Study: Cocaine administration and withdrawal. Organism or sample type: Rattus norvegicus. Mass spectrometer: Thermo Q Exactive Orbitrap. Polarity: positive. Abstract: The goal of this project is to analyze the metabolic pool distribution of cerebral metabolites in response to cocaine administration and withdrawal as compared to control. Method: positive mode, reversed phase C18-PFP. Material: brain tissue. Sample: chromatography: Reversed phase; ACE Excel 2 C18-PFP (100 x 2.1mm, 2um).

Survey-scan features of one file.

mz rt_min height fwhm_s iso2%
427.2 3.50 4.4e4 3 -
615.0 3.50 4.1e4 3 -
774.6 3.50 4.0e4 2 -
758.2 3.50 3.7e4 2 -
610.0 3.50 3.5e4 3 -
898.5 3.50 3.4e4 3 -
775.7 3.50 3.3e4 3 -
415.1 3.50 3.3e4 2 -
759.0 3.50 3.2e4 3 -
750.8 3.50 3.2e4 2 -
763.6 3.50 3.1e4 3 -
840.7 3.50 3.0e4 4 -
348.2 3.50 3.0e4 3 -
845.7 3.50 2.8e4 4 -
812.4 3.50 2.8e4 4 -
319.1 3.50 2.6e4 2 -
456.7 3.50 2.6e4 2 -
906.9 3.50 2.5e4 3 -
329.3 3.50 2.5e4 10 -
743.1 3.50 2.5e4 4 -
320.1 3.50 2.4e4 3 -
446.0 3.51 1.0e5 3 -
448.0 3.51 8.7e4 3 -
202.1 3.51 7.7e4 4 -
423.3 3.51 6.6e4 3 -
215.2 3.51 5.0e4 3 -
579.1 3.51 4.7e4 3 -
133.2 3.51 4.2e4 8 -
297.0 3.51 4.0e4 4 -
733.9 3.51 4.0e4 3 -
719.6 3.51 3.9e4 3 -
685.1 3.51 3.5e4 3 -
289.1 3.51 3.4e4 5 -
249.4 3.51 3.2e4 3 -
339.4 3.51 2.8e4 3 -
434.5 3.51 2.5e4 2 -
376.3 3.52 8.6e4 3 -
710.5 3.52 6.5e4 3 -
670.6 3.52 6.1e4 4 -
445.1 3.52 4.3e4 3 -
298.1 3.52 3.7e4 4 -
311.2 3.52 2.5e4 3 -
117.2 3.52 4.9e4 4 -
329.9 3.52 4.5e4 5 -
625.9 3.52 3.5e4 3 -
682.4 3.52 3.1e4 3 -
835.2 3.52 2.6e4 5 -
214.0 3.53 8.8e4 2 -
834.7 3.53 5.7e4 2 -
718.9 3.53 4.8e4 2 -
260.0 3.54 9.7e4 3 -
140.2 3.54 3.8e4 2 -
888.8 3.54 3.0e4 2 -
696.4 3.55 9.8e4 1 -
348.8 3.55 7.4e4 2 -
340.3 3.55 5.2e4 3 -
876.7 3.55 4.1e4 5 -
349.4 3.55 2.4e4 4 -
390.3 3.55 9.7e4 2 -
666.6 3.55 6.1e4 3 -
877.2 3.55 3.9e4 4 -
188.1 3.55 3.8e4 13 -
888.1 3.55 2.8e4 7 -
388.3 3.55 2.7e4 3 -
100.2 3.55 2.4e4 7 -
218.0 3.56 6.7e4 4 -
223.2 3.56 3.8e4 12 -
610.5 3.56 3.3e4 2 -
226.1 3.56 3.1e4 4 -
416.3 3.57 6.5e4 2 -
399.3 3.57 3.3e4 2 -
301.1 3.57 2.5e4 3 -
287.1 3.57 2.8e4 3 -
208.1 3.58 5.0e4 3 -
621.2 3.58 4.0e4 2 -
824.4 3.58 3.6e4 3 -
343.2 3.59 1.0e5 2 -
764.7 3.59 7.9e4 3 -
344.2 3.59 4.2e4 2 -
346.3 3.60 3.3e4 2 -
372.2 3.60 3.2e4 5 -
786.7 3.60 3.0e4 3 -
468.2 3.60 2.8e4 3 -
347.3 3.60 2.5e4 3 -
884.8 3.60 1.1e5 2 -
306.2 3.60 5.6e4 2 -
221.0 3.60 3.8e4 3 -
887.9 3.60 3.4e4 2 -
807.4 3.60 3.3e4 4 -
369.4 3.60 3.2e4 2 -
886.8 3.60 3.2e4 3 -
832.4 3.60 3.2e4 2 -
94.3 3.60 2.5e4 12 -
382.4 3.61 4.2e4 2 -
884.3 3.61 3.7e4 4 -
870.9 3.61 2.8e4 4 -
831.8 3.61 2.6e4 4 -
967.1 3.61 2.6e4 3 -
748.8 3.61 2.4e4 3 -
811.0 3.61 2.4e4 5 -
